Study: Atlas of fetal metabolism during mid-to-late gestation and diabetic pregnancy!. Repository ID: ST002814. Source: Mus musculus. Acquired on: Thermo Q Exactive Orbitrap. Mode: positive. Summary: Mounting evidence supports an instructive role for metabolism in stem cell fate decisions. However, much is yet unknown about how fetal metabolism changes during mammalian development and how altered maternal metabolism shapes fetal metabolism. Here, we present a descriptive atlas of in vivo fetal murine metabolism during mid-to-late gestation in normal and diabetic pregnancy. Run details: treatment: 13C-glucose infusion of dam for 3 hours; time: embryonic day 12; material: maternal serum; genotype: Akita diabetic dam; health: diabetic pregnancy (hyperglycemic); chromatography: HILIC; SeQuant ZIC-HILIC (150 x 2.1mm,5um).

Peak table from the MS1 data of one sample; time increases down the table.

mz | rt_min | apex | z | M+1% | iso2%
140.9710 | 18.06 | 4.3e4 | - | - | -
171.0879 | 18.06 | 5.1e3 | - | - | -
402.8814 | 18.06 | 3.7e3 | - | - | -
128.9532 | 18.11 | 2.2e5 | - | - | -
175.1184 | 18.11 | 2.0e4 | - | - | -
206.9428 | 18.11 | 1.7e4 | - | - | -
274.9350 | 18.11 | 1.3e4 | - | - | -
180.9634 | 18.11 | 1.2e4 | - | - | -
284.9191 | 18.11 | 7.0e3 | - | - | -
380.8978 | 18.11 | 6.9e3 | - | - | -
478.8287 | 18.11 | 5.0e3 | - | - | -
204.9223 | 18.11 | 4.8e3 | - | - | -
300.9091 | 18.11 | 4.7e3 | - | - | -
164.9295 | 18.18 | 3.4e4 | - | - | -
218.9478 | 18.18 | 3.1e4 | - | - | -
438.8376 | 18.18 | 1.8e4 | - | - | -
378.8723 | 18.18 | 1.8e4 | - | - | -
390.8754 | 18.18 | 1.4e4 | - | - | -
434.8653 | 18.18 | 1.3e4 | - | - | -
236.9973 | 18.18 | 7.5e3 | - | - | -
328.9086 | 18.18 | 6.4e3 | - | - | -
362.0215 | 18.18 | 6.3e3 | - | - | -
540.8291 | 18.18 | 5.2e3 | - | - | -
440.8347 | 18.18 | 5.0e3 | - | - | -
538.7954 | 18.18 | 4.8e3 | - | - | -
400.8542 | 18.18 | 4.6e3 | - | - | -
188.0913 | 18.18 | 4.0e3 | - | - | -
212.9353 | 18.18 | 3.9e3 | - | - | -
239.1481 | 18.18 | 3.7e3 | - | - | -
506.8441 | 18.18 | 3.6e3 | - | - | -
362.8961 | 18.23 | 1.7e4 | - | - | -
250.9322 | 18.23 | 9.7e3 | - | - | -
225.9664 | 18.23 | 3.9e3 | - | - | -
191.1271 | 18.29 | 3.9e3 | - | - | -
266.9215 | 18.29 | 3.8e3 | - | - | -
406.8857 | 18.36 | 1.5e4 | - | - | -
106.9716 | 18.36 | 9.9e3 | - | - | -
528.8265 | 18.36 | 5.2e3 | - | - | -
186.9113 | 18.41 | 9.8e3 | - | - | -
212.1150 | 18.41 | 8.1e3 | - | - | -
117.0658 | 18.41 | 5.8e3 | - | - | -
315.1480 | 18.41 | 4.0e3 | - | - | -
468.8526 | 18.48 | 5.2e3 | - | - | -
171.1719 | 18.48 | 4.7e3 | - | - | -
164.9202 | 18.48 | 4.1e3 | - | - | -
124.0391 | 18.48 | 4.0e3 | - | - | -
221.0732 | 18.48 | 3.8e3 | - | - | -
212.0142 | 18.53 | 2.4e4 | - | - | -
262.9370 | 18.53 | 1.2e4 | - | - | -
159.9951 | 18.53 | 7.6e3 | - | - | -
522.8209 | 18.53 | 5.7e3 | - | - | -
187.1322 | 18.53 | 4.1e3 | - | - | -
258.9787 | 18.53 | 4.0e3 | - | - | -
444.8442 | 18.53 | 3.4e3 | - | - | -
462.8551 | 18.60 | 7.0e3 | - | - | -
118.0506 | 18.60 | 4.4e3 | - | - | -
193.1429 | 18.60 | 4.2e3 | - | - | -
184.9607 | 18.66 | 1.1e4 | - | - | -
306.9270 | 18.66 | 9.3e3 | - | - | -
440.8730 | 18.66 | 7.1e3 | - | - | -
279.0921 | 18.66 | 4.6e3 | - | - | -
147.1011 | 18.66 | 3.9e3 | - | - | -
147.0759 | 18.71 | 6.8e3 | - | - | -
200.9500 | 18.71 | 6.5e3 | - | - | -
216.1589 | 18.71 | 3.8e3 | - | - | -
142.9476 | 18.78 | 5.0e4 | - | - | -
118.1000 | 18.78 | 5.2e3 | - | - | -
197.1527 | 18.78 | 4.2e3 | - | - | -
244.9392 | 18.78 | 4.0e3 | - | - | -
228.9501 | 18.83 | 1.4e4 | - | - | -
367.9097 | 18.83 | 8.3e3 | - | - | -
177.0853 | 18.83 | 4.5e3 | - | - | -
166.1069 | 18.90 | 1.2e4 | - | - | -
235.1165 | 18.90 | 5.0e3 | - | - | -
142.9382 | 18.90 | 4.8e3 | - | - | -
159.1013 | 18.90 | 3.8e3 | - | - | -
202.0679 | 19.01 | 2.2e4 | - | - | -
422.8623 | 19.01 | 1.9e4 | - | - | -
146.1647 | 19.01 | 4.3e3 | - | - | -
278.9267 | 19.13 | 9.1e3 | - | - | -
524.8550 | 19.13 | 8.9e3 | - | - | -
476.8500 | 19.13 | 6.3e3 | - | - | -
118.0521 | 19.13 | 4.9e3 | - | - | -
187.1319 | 19.13 | 4.4e3 | - | - | -
91.0539 | 19.13 | 4.0e3 | - | - | -
384.9037 | 19.19 | 1.1e4 | - | - | -
133.0968 | 19.19 | 6.2e3 | - | - | -
360.8633 | 19.19 | 4.4e3 | - | - | -
212.0628 | 19.25 | 2.8e4 | - | - | -
218.9354 | 19.25 | 5.6e3 | - | - | -
152.0700 | 19.25 | 4.5e3 | - | - | -
198.1229 | 19.25 | 3.8e3 | - | - | -
219.9819 | 19.31 | 5.1e4 | - | - | -
275.9421 | 19.31 | 1.3e4 | - | - | -
458.8837 | 19.31 | 9.3e3 | - | - | -
552.8333 | 19.31 | 5.8e3 | - | - | -
354.0341 | 19.31 | 5.6e3 | - | - | -
377.9232 | 19.31 | 4.8e3 | - | - | -
95.0606 | 19.37 | 4.4e3 | - | - | -
198.0159 | 19.43 | 6.5e3 | - | - | -
